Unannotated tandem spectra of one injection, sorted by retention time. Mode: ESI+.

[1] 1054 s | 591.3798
<m_z>208.0946 239.1279 252.1294 283.1617 296.1838 334.1748 339.2542 380.2694 383.3042 396.2882 427.3244 440.3374 443.2595 457.2805 471.2972 484.3861 485.3633 500.3611 515.3981 528.3513 573.3892 574.4099</m_z>
<intensity>103 199 104 97 520 169 90 87 183 90 517 999 104 169 105 102 282 165 492 225 83 518</intensity>

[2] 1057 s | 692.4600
<m_z>184.0173 235.0615 279.1603 291.1799 335.2798 507.5248 545.3219 549.3817 562.3512 563.3949 581.3331 600.3599 601.3669 615.4449 618.3107 619.3749 632.5364 657.4114 674.4270 675.4458</m_z>
<intensity>306 69 45 95 48 33 40 67 41 156 38 67 376 55 240 993 70 350 261 999</intensity>

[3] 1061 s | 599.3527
<m_z>221.0614 277.0650 313.2286 323.2152 333.0749 347.1978 395.1946 437.2293 543.2979 544.3255 563.2920 581.1890 582.2922</m_z>
<intensity>160 31 62 40 30 42 100 332 999 54 39 125 120</intensity>

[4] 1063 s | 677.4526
<m_z>617.4348 659.4883 660.4366 661.2258</m_z>
<intensity>755 40 999 47</intensity>

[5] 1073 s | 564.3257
<m_z>150.9538 165.0403 209.0728 283.0526 291.2075 327.0712 335.2249 421.1463 547.3061</m_z>
<intensity>124 31 79 95 53 33 52 999 249</intensity>

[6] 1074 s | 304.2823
<m_z>74.0630 118.0529 122.0482 180.2156 233.1206 242.2059 247.3133 248.1248 256.2513 257.2989 258.1750 260.2762 268.2726 285.3062 286.2304 287.1678 304.2805</m_z>
<intensity>30 24 407 22 22 26 18 35 473 19 20 19 30 57 322 97 999</intensity>

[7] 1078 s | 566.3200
<m_z>121.0639 147.0792 151.0144 152.0178 153.0114 165.0896 197.0374 209.1156 247.2037 285.0891 291.2297</m_z>
<intensity>269 51 137 43 999 243 45 103 160 31 178</intensity>

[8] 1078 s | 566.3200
<m_z>152.9338 165.0235 209.0479 285.0179 291.1843 329.0869 335.2180 422.2134 423.1400 549.2981</m_z>
<intensity>118 33 79 96 49 32 46 79 999 266</intensity>

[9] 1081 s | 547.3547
<m_z>252.1254 264.1676 290.1437 339.2552 352.2453 353.2624 366.2558 371.2561 378.1934 383.2968 396.2825 399.2197 413.2515 424.3028 427.2622 440.3409 441.3251 456.3242 471.2999 484.3094 529.3451 530.3812</m_z>
<intensity>63 46 90 99 83 68 104 69 254 255 376 124 167 163 109 71 727 86 999 310 51 624</intensity>

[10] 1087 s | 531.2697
<m_z>117.0174 119.0303 133.0076 209.0545 235.1111 237.1340 243.0606 261.0756 279.0852 291.1880 307.0599 335.2210 373.1613 387.1999 388.2185 389.3036 390.2913 397.1776 411.1590 512.3327 513.3440 514.3335</m_z>
<intensity>40 131 116 35 270 32 113 42 66 47 258 45 125 330 81 868 999 200 364 100 523 181</intensity>

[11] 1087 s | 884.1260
<m_z>339.9644 510.0906 528.0671 866.9846</m_z>
<intensity>122 999 91 108</intensity>

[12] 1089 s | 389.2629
<m_z>129.0397 315.2202 319.1576 333.1230 343.2072</m_z>
<intensity>203 999 92 90 102</intensity>

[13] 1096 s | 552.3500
<m_z>120.9652 164.0070 184.0720 185.0756 186.0763 389.3019 411.2834 509.2600 552.3566</m_z>
<intensity>237 279 999 354 249 381 220 258 36</intensity>

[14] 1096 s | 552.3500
<m_z>163.9356 184.0258 185.0100 186.0304 411.3029 429.2995 509.2586 509.9946 534.3037</m_z>
<intensity>53 410 176 111 69 47 999 40 77</intensity>

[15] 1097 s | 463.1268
<m_z>155.0097 197.0198 279.1537 315.2268 329.2428 333.2374 347.2180 351.2019 353.2000 363.1681 372.0757 375.2832 389.1771 406.2180 407.2258 416.3146 417.3295 427.2816 427.3055 431.3089 435.3214 445.3659</m_z>
<intensity>115 128 87 163 120 192 93 353 285 142 130 290 999 195 150 97 470 121 113 162 138 83</intensity>

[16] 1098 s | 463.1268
<m_z>196.9586 347.2279 361.2598 375.2990 379.1119 381.2880 389.1521 390.2275 393.2971 403.2646 406.3466 407.2108 416.2780 417.2681 419.2139 420.3308 427.2289 431.2909 435.2923 444.3380 445.2709 446.1573</m_z>
<intensity>153 77 67 99 63 211 999 91 117 84 86 631 57 421 83 272 274 313 342 77 800 220</intensity>

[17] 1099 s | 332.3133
<m_z>118.0401 122.0437 271.2804 284.2936 285.2644 296.2694 313.2905 314.2816 332.3181</m_z>
<intensity>8 134 8 251 8 8 8 157 999</intensity>

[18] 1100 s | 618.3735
<m_z>176.9978 235.1872 279.1714 289.2272 291.2399 305.3401 335.2839 336.3715 349.2008 433.2110 447.2361 475.3615 492.2281 531.3023 573.4617 574.4509 575.4011 583.3598 599.7926 600.4885 601.4028 609.5137</m_z>
<intensity>50 57 47 51 63 60 57 60 50 81 56 78 63 443 206 65 82 84 90 270 999 53</intensity>

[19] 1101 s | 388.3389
<m_z>129.0528 315.2063 319.1931 352.2675 370.2795 371.2027</m_z>
<intensity>999 222 41 31 30 111</intensity>

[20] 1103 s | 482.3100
<m_z>283.1646 339.2841 340.3190 341.2855 426.2654 464.3095 465.3787</m_z>
<intensity>119 189 152 999 126 220 504</intensity>

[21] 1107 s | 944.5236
<m_z>233.0690 291.1133 419.3242 549.3703 684.6703 703.3898 733.4822 756.7780 759.6113 793.4131 808.6558 833.5796 853.5378 884.7114 888.5994 891.5917 898.4763 900.5432 901.6940 909.3869 926.6415 927.6118</m_z>
<intensity>126 177 126 828 272 346 193 184 182 574 397 999 157 474 226 268 181 148 201 736 800 812</intensity>

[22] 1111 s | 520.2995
<m_z>150.9408 165.0205 283.0587 377.1186 503.2860</m_z>
<intensity>101 41 72 999 166</intensity>

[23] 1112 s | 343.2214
<m_z>233.1493 261.1437 315.2268 343.2218</m_z>
<intensity>103 25 740 999</intensity>

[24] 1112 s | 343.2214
<m_z>223.0813 231.1560 233.1564 242.9658 257.1770 259.1674 261.1736 269.1848 273.2135 283.2640 285.2118 286.1762 287.1231 297.1939 301.2987 307.2870 311.2305 313.0635 315.1955 316.1255 325.1861 326.9647</m_z>
<intensity>42 64 111 47 43 55 42 48 46 60 85 54 481 100 73 190 44 66 893 65 999 117</intensity>

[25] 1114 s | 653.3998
<m_z>184.0265 233.2030 259.2173 335.0869 341.3227 369.3308 377.2935 391.1088 468.4944 493.3857 510.2957 529.4138 530.3909 597.3596 598.4131 617.4797 618.2878 623.5088 635.3713 636.3757 637.3281 645.1085</m_z>
<intensity>103 72 186 318 158 97 96 572 95 94 72 79 143 670 88 78 102 131 999 468 156 81</intensity>

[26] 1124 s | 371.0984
<m_z>91.0568 266.9971 268.9764 281.0488 285.0074 287.1624 299.0594 315.1566 339.0359 355.0667</m_z>
<intensity>128 66 81 41 999 30 49 106 33 376</intensity>

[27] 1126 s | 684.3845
<m_z>184.0215 355.1216 419.2968 429.0742 493.2414 573.3147 667.2841</m_z>
<intensity>75 39 60 161 40 183 999</intensity>

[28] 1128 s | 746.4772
<m_z>184.0096 561.3300 599.3391 605.5743 617.3236 655.4048 672.7142 673.4225 703.5353 711.4769 728.3669 729.0501 729.7433 730.9227</m_z>
<intensity>503 68 352 999 755 429 46 273 70 519 135 41 273 48</intensity>

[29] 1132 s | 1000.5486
<m_z>265.0725 327.1530 457.2764 475.3323 549.2937 569.2342 741.3915 759.3788 793.4143 833.4696 965.5312 982.8113 1000.5533</m_z>
<intensity>66 68 34 138 999 147 611 530 200 391 316 49 88</intensity>

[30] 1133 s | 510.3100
<m_z>104.1062 109.1003 184.0719 191.0323 192.0356 231.1008 247.0943 248.0980 251.1251 259.1660 267.0633 270.2763 285.0743 287.1619 303.1566 323.1259 341.1351 351.1917 367.2796 368.2839 369.2874 379.1869</m_z>
<intensity>187 34 999 326 40 39 563 170 39 32 42 32 53 44 45 61 42 44 77 65 332 34</intensity>

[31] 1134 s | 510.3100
<m_z>184.0261 247.0482 367.2974 368.2865 369.2899 454.2984 492.3657 493.3274</m_z>
<intensity>101 89 212 187 999 34 199 109</intensity>

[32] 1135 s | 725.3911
<m_z>333.3220 339.9382 351.3139 361.2410 362.3200 364.2158 365.2365 605.5169 627.5476 655.3909 666.5511 669.3535 679.4755 681.4717 682.6208 689.4415 690.4213 695.4144 707.5272 708.3651 716.6997</m_z>
<intensity>267 207 999 169 135 462 401 46 267 34 187 45 47 43 32 46 39 32 616 839 37</intensity>

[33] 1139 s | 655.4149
<m_z>183.9957 259.1424 581.4205 599.3098 637.4649 638.4082</m_z>
<intensity>47 154 91 234 999 37</intensity>

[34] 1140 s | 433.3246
<m_z>333.2450 363.2414 403.3199 415.3116</m_z>
<intensity>999 665 234 329</intensity>

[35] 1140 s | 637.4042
<m_z>203.0593 259.1236 260.1154 581.3574</m_z>
<intensity>87 999 43 171</intensity>

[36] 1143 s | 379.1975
<m_z>195.0336 196.0265 219.0854 267.0630 323.1326 333.1908 343.1873 344.1714 346.1564 347.1432 351.1890 360.1902 361.2493 362.2433</m_z>
<intensity>60 33 43 34 999 54 320 51 97 290 124 32 360 35</intensity>

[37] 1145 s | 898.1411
<m_z>339.9800 524.1227 542.0929 881.0546</m_z>
<intensity>105 999 96 111</intensity>

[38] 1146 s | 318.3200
<m_z>106.0856 107.0889 108.0896 299.3115</m_z>
<intensity>999 340 68 41</intensity>

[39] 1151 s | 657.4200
<m_z>298.3177 299.2376 341.3168 521.2743 526.4967 537.4693 540.4658 583.3434 597.3478 598.0462 599.1634 600.3130 601.3622 611.4401 615.0878 621.4742 622.3828 627.3624 629.2676 639.2499 640.2755 641.3800</m_z>
<intensity>88 149 155 48 71 42 107 41 108 116 177 292 393 190 49 97 124 253 44 999 893 46</intensity>

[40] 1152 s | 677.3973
<m_z>184.0028 617.4233 647.5052 659.4462 660.4671</m_z>
<intensity>105 768 52 104 999</intensity>

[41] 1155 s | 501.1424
<m_z>127.1110 233.1503 303.2270 304.2832 349.2684 385.3050 431.3457 465.2682</m_z>
<intensity>33 43 112 56 472 32 999 36</intensity>

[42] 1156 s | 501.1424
<m_z>288.3215 304.2149 349.2402 427.2396 431.3161 445.3255 455.2552 465.2726 482.3868 483.4392 484.2342</m_z>
<intensity>35 71 64 33 999 72 34 47 49 181 544</intensity>

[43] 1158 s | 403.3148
<m_z>251.1378 303.1914 315.2227 321.2069 329.2544 333.2133 343.2908 347.1782 385.2284</m_z>
<intensity>271 96 463 40 39 999 72 118 225</intensity>

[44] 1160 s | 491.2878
<m_z>183.0532 193.1205 221.1029 239.1025 417.2163 435.2307 447.3070 455.2890 473.2822</m_z>
<intensity>79 139 305 203 218 999 133 163 641</intensity>

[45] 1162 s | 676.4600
<m_z>184.0215 477.1926 545.2610 546.2894 547.3115 563.2564 564.2703 584.5688 585.4797 601.5989 602.4190 603.3762 641.4715 658.4414 659.4410 676.4556</m_z>
<intensity>422 55 135 555 527 60 233 43 132 66 434 999 299 213 890 155</intensity>

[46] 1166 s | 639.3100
<m_z>219.1726 259.1675 260.1706 337.0213 338.0248 339.0258 365.1928 393.0831 394.0865 395.0884 421.2552 470.1174 471.1188 525.1761 526.1800 527.1824 527.2968 581.2385 582.2421 583.2449 583.3579 639.3091</m_z>
<intensity>867 53 39 82 74 40 37 111 168 80 40 75 54 111 515 483 157 84 786 999 273 81</intensity>

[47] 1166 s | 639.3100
<m_z>526.2492 527.3040 581.5379 582.3229 583.2360</m_z>
<intensity>32 47 180 999 547</intensity>

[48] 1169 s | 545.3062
<m_z>183.0336 209.1098 235.0749 253.0614 291.1624 309.1166 323.1509 433.1576 471.2422 485.3177 489.2239 517.3484 527.3061 528.3627</m_z>
<intensity>32 37 60 49 41 45 53 59 101 131 350 84 922 999</intensity>

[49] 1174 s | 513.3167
<m_z>135.0149 173.0794 191.0547 209.0718 221.0703 241.1180 263.1277 265.1513 288.3271 341.1684 399.1733 415.2287 421.2402 439.2782 457.2303 467.3217 469.2915 477.2754 494.4072 495.3516 496.3325 505.0785</m_z>
<intensity>106 63 231 999 130 74 55 426 39 423 57 182 140 45 289 95 251 82 85 533 231 39</intensity>

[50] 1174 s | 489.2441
<m_z>106.8717 201.1475 219.0537 270.2767 303.0742 307.1073 319.0833 321.0883 337.0268 357.9058 359.1371 369.1461 377.1490 400.1805 400.9808 415.1653 415.2123 415.3156 419.3115 433.2102 453.3078 489.2374</m_z>
<intensity>81 165 102 103 155 139 76 133 80 86 538 76 762 255 135 291 208 160 189 999 842 235</intensity>

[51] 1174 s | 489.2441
<m_z>359.1509 400.2583 401.0829 415.1985 419.3736 433.2313 443.4106 451.3596 453.2748 470.5086 471.2843 472.3500</m_z>
<intensity>73 49 44 196 45 999 32 31 238 34 407 51</intensity>

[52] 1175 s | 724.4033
<m_z>266.2392 361.2394 364.2305 583.4658 626.6461 664.6238 668.4324 675.4714 681.5727 689.3718 690.5406 693.8445 694.5815 706.4958 707.4721</m_z>
<intensity>37 336 999 34 60 31 57 44 35 43 41 33 49 320 243</intensity>

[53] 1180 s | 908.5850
<m_z>283.0860 286.9592 384.4449 439.4144 564.3527 628.6713 647.5486 648.6058 667.2975 749.4556 821.5397 822.7294 838.7495 848.6039 850.3857 852.4865 856.6984 857.5458 864.4843 873.5510 890.6536 891.7300</m_z>
<intensity>146 287 179 178 163 141 239 649 160 139 173 140 162 416 163 207 199 134 152 260 999 981</intensity>

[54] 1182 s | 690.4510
<m_z>133.0849 146.9809 177.1112 184.0719 291.2267 333.2796 489.3550 507.3602 594.9370 596.9147 631.3500</m_z>
<intensity>208 34 56 999 31 30 52 166 45 37 45</intensity>

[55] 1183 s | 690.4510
<m_z>184.0328 505.2392 543.3448 561.2964 599.3882 617.3328 631.3937 655.4305 672.4719 673.4349 681.6097</m_z>
<intensity>37 66 67 854 191 999 67 95 162 211 204</intensity>

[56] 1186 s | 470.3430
<m_z>270.2644 288.1625 414.1442 432.3224 452.3427 453.2752 470.3363</m_z>
<intensity>409 61 106 26 799 55 999</intensity>

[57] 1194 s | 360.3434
<m_z>255.2287 298.3032 304.2658 342.2821 360.3413</m_z>
<intensity>31 141 999 133 938</intensity>

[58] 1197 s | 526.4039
<m_z>104.0699 109.1003 139.0743 149.1312 151.1469 195.1366 211.0948 239.0452 267.1569 270.2769 296.1835 326.1936 344.2041 385.2703 469.1137 470.1170 526.4059</m_z>
<intensity>371 33 35 31 34 198 360 42 98 35 36 154 999 42 111 109 943</intensity>

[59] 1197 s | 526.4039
<m_z>211.0282 267.0826 326.1424 344.1410 345.1694 385.2386 470.1111 471.1707 508.3124 509.3561</m_z>
<intensity>54 41 82 999 56 178 101 55 165 133</intensity>

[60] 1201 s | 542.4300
<m_z>139.0285 149.0875 150.0929 151.1261 167.1067 195.0863 196.0884 197.0887 281.1466 282.1436 283.1353 341.2089 358.1992 359.2086 360.2041 367.1670 493.4461 494.4372 497.4350 523.4377 524.4068 525.3669</m_z>
<intensity>39 49 33 39 41 517 372 57 833 999 282 35 489 880 332 51 71 37 35 74 88 93</intensity>

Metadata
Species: Homo sapiens
MS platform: LTQ Orbitrap Velos
Study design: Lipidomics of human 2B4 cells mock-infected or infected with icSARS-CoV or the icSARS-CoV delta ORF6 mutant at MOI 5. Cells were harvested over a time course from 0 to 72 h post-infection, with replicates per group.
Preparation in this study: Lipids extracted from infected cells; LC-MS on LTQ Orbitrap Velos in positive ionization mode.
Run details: method: lipidomics, positive ionization, LTQ Orbitrap Velos; material: cells; treatment: icSARS-CoV delta ORF6 mutant infection; strain: 2B4; dose: MOI 5; time: 36 h post-infection
Data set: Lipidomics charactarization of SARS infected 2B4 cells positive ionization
